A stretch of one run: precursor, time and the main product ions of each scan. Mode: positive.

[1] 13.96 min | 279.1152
231.112 / 100, 205.085 / 10, 203.115 / 5, 149.023 / 81

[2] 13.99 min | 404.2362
402.216 / 56, 351.212 / 26, 340.066 / 52, 330.158 / 77, 316.128 / 100, 312.124 / 50, 287.161 / 71, 285.169 / 24, 270.130 / 46, 270.096 / 92, 261.143 / 68, 247.137 / 22, 202.105 / 40, 202.095 / 20, 177.114 / 75, 166.081 / 18, 133.088 / 97, 123.114 / 31, 99.044 / 42, 89.066 / 27, 89.056 / 94, 87.044 / 92

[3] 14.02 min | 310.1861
302.205 / 7, 293.195 / 19, 292.203 / 8, 292.171 / 7, 292.150 / 12, 292.097 / 7, 274.193 / 10, 274.146 / 7, 269.010 / 6, 266.119 / 10, 247.114 / 100, 246.152 / 6, 245.151 / 9, 243.147 / 7, 235.153 / 6, 227.143 / 6, 222.174 / 5, 222.152 / 15, 221.134 / 7, 205.066 / 5, 203.112 / 10, 202.111 / 29, 193.139 / 10, 187.132 / 25, 184.135 / 7, 145.046 / 9, 143.095 / 7, 123.117 / 10

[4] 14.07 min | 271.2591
271.261 / 100, 253.176 / 6, 253.164 / 3, 253.131 / 4, 253.092 / 42, 235.087 / 14, 229.215 / 16, 229.101 / 6, 229.082 / 6, 225.081 / 4, 225.059 / 4, 213.095 / 7, 211.102 / 4, 211.085 / 3, 202.121 / 3, 201.063 / 9, 183.051 / 33, 181.045 / 3, 181.026 / 6, 174.155 / 5, 143.093 / 3, 131.103 / 2, 124.968 / 3, 123.118 / 2, 117.089 / 4, 97.099 / 3, 85.105 / 3, 57.075 / 2

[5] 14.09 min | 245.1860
245.185 / 28, 227.128 / 100, 227.075 / 11, 227.011 / 6, 217.139 / 10, 209.118 / 18, 204.009 / 5, 199.039 / 3, 198.999 / 6, 188.162 / 4, 187.030 / 5, 186.987 / 6, 171.122 / 3, 171.111 / 7, 163.110 / 8, 160.012 / 3, 158.977 / 7, 157.998 / 4, 157.118 / 4, 157.035 / 13, 145.964 / 5, 145.102 / 5, 143.118 / 38, 139.107 / 7, 139.076 / 3, 130.977 / 4, 129.006 / 9, 120.080 / 4

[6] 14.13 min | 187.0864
187.086 / 100, 171.968 / 4, 171.086 / 7, 169.105 / 1, 163.966 / 1, 159.967 / 1, 159.044 / 1, 155.104 / 4, 145.950 / 14, 142.989 / 5, 141.957 / 33, 141.071 / 1, 140.987 / 8, 140.960 / 2, 131.951 / 2, 130.941 / 3, 129.126 / 1, 128.950 / 19, 117.971 / 1, 117.958 / 3, 116.950 / 5, 113.963 / 4, 101.963 / 2, 100.956 / 4, 99.082 / 2, 98.977 / 5, 97.969 / 2, 96.964 / 2

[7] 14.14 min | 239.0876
221.154 / 63, 221.080 / 80, 221.049 / 16, 211.139 / 24, 203.188 / 10, 203.142 / 20, 197.941 / 17, 197.924 / 10, 197.087 / 34, 197.073 / 44, 195.001 / 8, 193.114 / 10, 193.079 / 12, 193.042 / 100, 185.127 / 13, 183.015 / 8, 179.093 / 14, 175.144 / 13, 165.098 / 13, 165.013 / 29, 161.133 / 7, 155.073 / 24, 151.033 / 54, 147.114 / 19, 145.007 / 20, 133.098 / 8, 127.038 / 40, 123.001 / 24

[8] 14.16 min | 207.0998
189.169 / 84, 151.083 / 100, 149.056 / 87, 143.091 / 49, 143.083 / 24

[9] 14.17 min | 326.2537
309.238 / 70, 309.222 / 100, 308.209 / 48, 308.186 / 22, 308.173 / 22, 308.116 / 17, 302.202 / 9, 290.202 / 17, 284.187 / 17, 281.140 / 12, 280.148 / 29, 273.111 / 37, 263.105 / 12, 262.148 / 24, 257.167 / 12, 245.154 / 12, 243.153 / 40, 237.955 / 11, 216.116 / 22, 202.102 / 47, 189.092 / 14, 175.136 / 72, 163.075 / 9, 143.095 / 62, 123.115 / 32, 117.090 / 66, 81.075 / 11, 59.053 / 28

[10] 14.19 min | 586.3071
586.300 / 100, 578.319 / 2, 569.311 / 1, 564.304 / 4, 525.288 / 4, 481.273 / 6, 481.253 / 5, 459.203 / 1, 437.238 / 4, 393.222 / 4, 372.202 / 1, 372.182 / 1, 371.169 / 2, 349.192 / 1, 305.159 / 4, 261.116 / 3, 217.113 / 3, 216.139 / 1, 177.117 / 1, 133.085 / 3, 89.061 / 4

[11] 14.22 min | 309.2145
309.213 / 100, 291.194 / 43, 291.158 / 11, 284.685 / 8, 273.183 / 25, 273.155 / 7, 272.890 / 6, 263.199 / 20, 263.092 / 9, 251.159 / 6, 245.050 / 12, 244.967 / 6, 237.160 / 7, 234.145 / 7, 227.128 / 8, 221.154 / 50, 219.145 / 8, 205.069 / 6, 202.108 / 18, 196.094 / 10, 193.162 / 10, 183.111 / 37, 177.090 / 7, 175.140 / 20, 165.095 / 9, 123.114 / 7, 117.089 / 7, 109.064 / 7

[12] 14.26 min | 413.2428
395.245 / 20, 395.154 / 27, 385.128 / 20, 384.740 / 19, 377.137 / 23, 372.144 / 18, 372.120 / 23, 367.164 / 26, 367.129 / 100, 349.127 / 21, 349.112 / 37, 331.105 / 17, 331.089 / 41, 327.103 / 35, 326.131 / 16, 326.101 / 56, 285.184 / 17, 281.089 / 16, 270.031 / 46, 227.177 / 49, 227.136 / 16, 212.962 / 17, 202.105 / 26, 177.111 / 23, 133.087 / 44, 123.115 / 17, 103.039 / 16, 89.060 / 19

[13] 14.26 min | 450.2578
450.253 / 100, 346.019 / 5, 224.124 / 33, 223.146 / 7, 159.063 / 4, 143.094 / 9, 133.085 / 2, 123.118 / 3

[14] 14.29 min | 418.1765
372.164 / 15, 372.136 / 100, 331.097 / 16, 331.087 / 9, 328.143 / 11, 327.099 / 45, 326.139 / 36, 326.119 / 40, 326.089 / 17, 319.083 / 12, 311.118 / 6, 299.104 / 29, 290.195 / 6, 283.109 / 6, 283.066 / 6, 283.035 / 7, 282.089 / 10, 282.071 / 12, 270.030 / 76, 269.033 / 7, 269.020 / 8, 238.020 / 6, 238.001 / 8, 236.995 / 9, 228.183 / 6, 227.174 / 11, 224.991 / 13, 212.966 / 10

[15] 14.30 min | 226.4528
210.021 / 100, 197.128 / 48, 175.106 / 35, 162.084 / 20, 152.108 / 34, 152.101 / 86, 133.065 / 61, 124.112 / 35, 123.003 / 6, 82.063 / 14

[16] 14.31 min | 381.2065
363.194 / 9, 363.169 / 95, 363.129 / 4, 363.112 / 9, 360.181 / 11, 360.162 / 33, 346.170 / 8, 346.145 / 46, 335.159 / 39, 322.091 / 37, 291.192 / 8, 284.185 / 5, 279.073 / 10, 277.099 / 10, 274.147 / 34, 266.034 / 68, 250.114 / 17, 227.172 / 100, 216.119 / 31, 208.962 / 9, 202.121 / 92, 199.181 / 9, 159.067 / 14, 123.119 / 18, 120.113 / 3, 120.057 / 40, 81.073 / 5, 80.024 / 5

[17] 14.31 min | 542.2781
524.279 / 7, 524.252 / 7, 506.251 / 100, 477.209 / 8, 468.191 / 6, 463.194 / 3, 450.189 / 55, 449.184 / 27, 421.193 / 9, 395.185 / 5, 394.133 / 7, 393.119 / 13, 366.198 / 3, 365.182 / 4, 365.168 / 3

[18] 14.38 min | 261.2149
261.216 / 6, 243.154 / 3, 243.128 / 5, 243.090 / 7, 243.070 / 8, 225.143 / 5, 218.144 / 14, 216.155 / 52, 215.116 / 8, 215.071 / 6, 207.144 / 3, 205.097 / 3, 201.896 / 4, 201.096 / 4, 199.132 / 4, 198.149 / 100, 188.063 / 4, 180.139 / 14, 173.098 / 8, 173.011 / 29, 157.030 / 4, 143.082 / 3, 129.001 / 3, 71.088 / 3

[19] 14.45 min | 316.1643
316.165 / 59, 298.183 / 4, 298.151 / 39, 288.164 / 3, 284.189 / 6, 270.161 / 10, 270.095 / 5, 243.151 / 4, 228.179 / 100, 227.173 / 36, 224.057 / 4, 202.106 / 15, 183.159 / 5, 171.107 / 8, 143.096 / 3, 130.062 / 3, 123.118 / 7

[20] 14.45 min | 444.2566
444.260 / 100, 427.199 / 2, 427.163 / 6, 426.220 / 2, 398.150 / 7, 354.165 / 1, 312.225 / 2, 310.074 / 2, 294.141 / 1, 285.187 / 2, 244.222 / 1, 242.151 / 1, 241.066 / 2, 238.111 / 1, 230.139 / 26, 228.176 / 6, 227.171 / 1, 227.136 / 1, 216.135 / 6, 216.122 / 13, 214.140 / 3, 186.146 / 2, 180.994 / 2, 173.078 / 1, 159.065 / 2, 149.099 / 1, 136.061 / 4, 123.118 / 5

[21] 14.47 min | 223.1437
223.143 / 100, 207.031 / 26, 205.128 / 5, 195.149 / 33, 195.121 / 2, 191.006 / 2, 177.112 / 1, 177.099 / 2, 177.054 / 4, 167.151 / 4, 149.024 / 6, 139.089 / 1, 139.046 / 1, 139.039 / 3

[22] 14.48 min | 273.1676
273.170 / 19, 227.175 / 100, 199.180 / 5, 182.156 / 8

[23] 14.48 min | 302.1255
302.127 / 20, 284.273 / 58, 284.254 / 100, 284.194 / 50, 284.046 / 62, 267.123 / 36, 249.151 / 47, 240.110 / 11, 227.129 / 22, 214.065 / 22, 203.111 / 32, 202.105 / 53, 75.029 / 58

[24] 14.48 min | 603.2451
603.249 / 26, 528.226 / 27, 528.205 / 15, 528.187 / 16, 487.188 / 9, 470.187 / 56, 470.160 / 99, 444.193 / 38, 444.177 / 28, 430.164 / 80, 413.161 / 15, 413.136 / 22, 387.169 / 16, 373.179 / 25, 324.146 / 10, 298.160 / 12, 298.143 / 13, 275.141 / 11, 258.130 / 14, 258.117 / 17, 240.108 / 100, 223.073 / 10, 215.110 / 15, 214.120 / 10, 213.062 / 43, 213.050 / 10, 212.112 / 19, 149.094 / 22

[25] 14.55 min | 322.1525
322.150 / 100, 305.159 / 12, 287.149 / 2, 285.189 / 6, 284.183 / 3, 234.018 / 25, 227.140 / 2, 226.025 / 2, 219.000 / 3, 212.119 / 2, 202.105 / 8, 192.005 / 4, 190.032 / 5, 189.994 / 2, 188.984 / 17, 188.014 / 10, 188.002 / 2, 184.129 / 2, 175.977 / 2, 175.963 / 2, 160.986 / 6, 160.958 / 2, 158.987 / 2, 158.971 / 6, 146.972 / 2, 143.098 / 2, 133.104 / 2, 123.121 / 3

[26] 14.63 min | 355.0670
355.069 / 100, 338.230 / 3, 309.032 / 3, 285.007 / 5, 281.055 / 3, 268.976 / 2, 267.027 / 2, 266.995 / 35, 233.055 / 1, 213.045 / 1, 207.034 / 1, 202.103 / 5, 123.114 / 2, 73.053 / 1, 73.046 / 8

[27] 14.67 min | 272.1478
255.153 / 8, 254.166 / 4, 254.108 / 9, 231.033 / 16, 228.046 / 4, 227.036 / 20, 194.148 / 3, 140.107 / 100

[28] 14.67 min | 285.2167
285.213 / 100, 267.166 / 2, 267.113 / 2, 267.065 / 2, 202.101 / 3, 188.162 / 17, 183.148 / 6, 123.115 / 1, 86.094 / 1, 70.067 / 10

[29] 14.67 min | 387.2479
369.245 / 66, 369.156 / 6, 351.235 / 27, 351.209 / 12, 327.239 / 44, 202.105 / 14, 173.140 / 17, 172.132 / 9, 172.123 / 13, 172.109 / 17, 172.093 / 100

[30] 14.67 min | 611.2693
536.234 / 3, 507.218 / 4, 376.188 / 100, 375.185 / 3, 349.166 / 4, 263.104 / 4, 235.108 / 20, 86.096 / 15

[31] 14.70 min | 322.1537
322.154 / 100, 304.158 / 1, 302.187 / 1, 287.130 / 1, 276.105 / 4, 234.059 / 1, 234.037 / 1, 234.017 / 14, 218.996 / 1, 212.124 / 2, 206.995 / 1, 205.983 / 1, 202.107 / 7, 192.023 / 2, 192.006 / 1, 190.084 / 1, 190.025 / 1, 188.985 / 11, 188.013 / 5, 184.136 / 1, 175.972 / 1, 160.988 / 2, 158.972 / 6, 144.994 / 1, 143.097 / 2, 123.124 / 1, 123.116 / 2, 84.084 / 1

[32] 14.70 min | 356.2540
267.999 / 16, 267.000 / 4, 202.106 / 12, 185.127 / 4, 172.131 / 100, 157.132 / 12, 143.091 / 4

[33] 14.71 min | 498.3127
464.255 / 9, 371.223 / 5, 310.160 / 12, 284.149 / 100, 216.123 / 6, 177.111 / 10, 133.086 / 7, 123.112 / 7, 89.060 / 10

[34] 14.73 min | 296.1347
287.155 / 34, 286.162 / 22, 279.167 / 12, 278.086 / 24, 250.148 / 12, 250.115 / 9, 245.139 / 17, 240.082 / 8, 237.153 / 8, 215.109 / 19, 214.127 / 32, 213.057 / 64, 202.110 / 29, 202.098 / 16, 187.143 / 15, 184.020 / 11, 167.083 / 22, 166.013 / 19, 165.089 / 58, 163.140 / 14, 149.096 / 100, 145.045 / 9, 143.094 / 17, 130.063 / 26, 123.114 / 13, 121.101 / 18, 120.078 / 17, 85.068 / 13

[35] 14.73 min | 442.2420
442.243 / 100, 310.201 / 2, 267.156 / 3, 242.143 / 5, 228.122 / 20, 216.120 / 59, 176.091 / 2, 171.063 / 2, 123.115 / 5

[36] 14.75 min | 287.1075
269.217 / 100, 269.140 / 45, 269.121 / 14, 242.175 / 17, 241.138 / 17, 241.064 / 17, 227.119 / 33, 202.118 / 39, 111.115 / 23, 89.061 / 21

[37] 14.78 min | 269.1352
269.135 / 100, 252.162 / 7, 251.173 / 5, 251.160 / 3, 251.145 / 3, 251.127 / 3, 251.116 / 2, 241.189 / 5, 237.228 / 3, 234.147 / 2, 233.123 / 3, 228.048 / 6, 223.175 / 2, 223.062 / 23, 223.036 / 4, 216.137 / 2, 213.175 / 2, 211.177 / 2, 211.134 / 4, 211.065 / 4, 209.134 / 2, 209.116 / 4, 207.042 / 7, 175.109 / 2, 173.139 / 4, 173.105 / 2, 151.109 / 2, 133.063 / 3

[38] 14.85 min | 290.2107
290.210 / 100, 273.213 / 1, 272.252 / 2, 272.211 / 2, 272.125 / 1, 262.107 / 1, 244.126 / 1, 244.115 / 1, 232.173 / 1, 232.026 / 2, 216.119 / 1, 209.136 / 1, 203.119 / 1, 202.115 / 1, 202.104 / 1, 201.118 / 1, 191.100 / 1, 190.157 / 1, 186.016 / 1, 173.015 / 1, 170.065 / 1, 169.045 / 1, 156.971 / 1

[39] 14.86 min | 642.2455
640.185 / 4, 567.225 / 39, 567.192 / 14, 539.231 / 10, 472.172 / 4, 470.165 / 100, 453.219 / 5, 412.189 / 8, 395.132 / 23, 369.155 / 9, 367.134 / 6, 337.162 / 11, 337.140 / 6, 324.135 / 16, 313.145 / 3, 263.112 / 6, 262.101 / 3, 240.108 / 65, 223.078 / 10, 213.058 / 12, 199.068 / 6, 173.094 / 20, 165.086 / 6, 149.095 / 6, 70.063 / 4

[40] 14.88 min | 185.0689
185.071 / 100, 167.145 / 3, 167.108 / 4, 167.062 / 5, 157.103 / 2, 149.131 / 5, 143.958 / 49, 140.995 / 6, 139.987 / 9, 139.959 / 3, 139.110 / 12, 131.088 / 2, 127.111 / 2, 127.023 / 4, 126.956 / 2, 121.101 / 3, 115.963 / 5, 114.955 / 15, 111.115 / 2, 111.083 / 2, 107.090 / 2, 99.970 / 5, 98.962 / 5, 97.101 / 2, 69.072 / 3

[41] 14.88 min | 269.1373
269.135 / 100, 252.159 / 9, 251.176 / 12, 251.132 / 28, 241.155 / 3, 227.111 / 7, 225.043 / 3, 224.033 / 8, 223.150 / 3, 223.090 / 13, 223.060 / 21, 223.030 / 3, 213.070 / 4, 211.162 / 3, 211.134 / 10, 211.063 / 5, 207.055 / 8, 207.036 / 11, 205.155 / 2, 167.130 / 3, 152.111 / 3, 151.079 / 9, 133.104 / 3, 133.064 / 52, 123.112 / 3, 123.084 / 3, 119.069 / 4, 81.068 / 3

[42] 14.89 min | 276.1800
276.177 / 87, 259.179 / 4, 258.167 / 40, 258.112 / 12, 241.081 / 4, 240.162 / 5, 223.167 / 5, 202.105 / 31, 188.985 / 4, 187.991 / 4, 184.096 / 14, 168.145 / 3, 160.096 / 3, 158.969 / 4, 146.115 / 100, 124.079 / 3, 123.116 / 4, 90.057 / 5, 72.045 / 4

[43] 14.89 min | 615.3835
615.384 / 100, 597.998 / 6, 401.293 / 1, 401.274 / 3, 401.256 / 16, 355.080 / 3, 355.047 / 10, 298.197 / 3, 216.124 / 23

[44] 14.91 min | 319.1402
273.136 / 14, 261.160 / 100, 233.163 / 10, 216.139 / 3, 205.070 / 4, 188.141 / 4

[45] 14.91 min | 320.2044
302.261 / 6, 302.198 / 7, 302.169 / 3, 302.147 / 6, 274.134 / 12, 272.253 / 4, 262.164 / 100, 261.160 / 51, 260.221 / 17, 234.189 / 3, 234.165 / 7, 233.160 / 5, 217.140 / 6, 188.150 / 4, 123.118 / 3, 120.085 / 3, 113.060 / 8, 99.079 / 4

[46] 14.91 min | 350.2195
332.082 / 6, 324.227 / 4, 314.065 / 5, 286.081 / 4, 284.188 / 5, 262.161 / 100, 261.157 / 27, 234.171 / 3, 234.161 / 6, 233.163 / 3, 216.132 / 6, 202.108 / 9, 184.132 / 3, 121.084 / 4, 120.080 / 4

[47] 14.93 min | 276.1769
276.179 / 64, 258.174 / 30, 258.155 / 10, 234.858 / 7, 223.125 / 7, 202.121 / 9, 202.104 / 26, 195.141 / 11, 189.984 / 4, 189.011 / 4, 188.990 / 4, 184.099 / 17, 160.099 / 8, 153.086 / 6, 146.117 / 100, 142.082 / 9, 116.030 / 3, 113.030 / 7, 90.055 / 4

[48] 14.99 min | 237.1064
237.106 / 37, 219.177 / 7, 219.159 / 11, 219.146 / 21, 219.103 / 24, 219.075 / 7, 217.146 / 22, 217.135 / 19, 195.929 / 13, 195.095 / 10, 193.100 / 8, 191.123 / 26, 183.910 / 6, 181.121 / 16, 179.109 / 6, 179.063 / 6, 167.090 / 100, 166.083 / 34, 165.894 / 7, 163.042 / 16, 151.030 / 6, 149.092 / 12, 149.038 / 8, 135.116 / 11, 123.005 / 10, 121.084 / 32, 120.079 / 20, 57.073 / 11

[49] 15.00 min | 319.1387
319.139 / 51, 301.139 / 3, 284.182 / 3, 273.134 / 100, 261.160 / 17, 220.141 / 4, 202.106 / 5, 188.045 / 23, 173.012 / 3, 160.050 / 5

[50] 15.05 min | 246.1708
246.171 / 64, 229.152 / 5, 228.162 / 24, 228.095 / 7, 202.091 / 7, 200.162 / 100, 200.028 / 5, 158.984 / 4, 158.155 / 6, 141.954 / 6, 132.102 / 43, 86.099 / 24

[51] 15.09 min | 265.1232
265.126 / 40, 247.191 / 15, 247.138 / 12, 247.117 / 66, 245.180 / 15, 245.167 / 24, 219.155 / 100, 219.074 / 15, 218.934 / 10, 217.137 / 95, 207.083 / 13, 205.068 / 61, 179.048 / 37, 177.067 / 8, 175.110 / 45, 173.012 / 25, 171.080 / 14, 159.084 / 11, 149.023 / 11, 145.066 / 10, 143.046 / 10, 135.074 / 11, 133.063 / 9, 117.067 / 12, 115.057 / 9, 105.032 / 20, 103.022 / 11, 91.057 / 17

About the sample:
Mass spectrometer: TripleTOF 5600
Sample: material: culture medium; method: TripleTOF 5600+ positive, Phenyl-Hexyl nanoLC; treatment: 5.13 M NaCl; run type: medium control
Study: Untargeted Metabolomics of cell-free extracts from Aspergillus sydowii grown under low- and high-salt conditions
MassIVE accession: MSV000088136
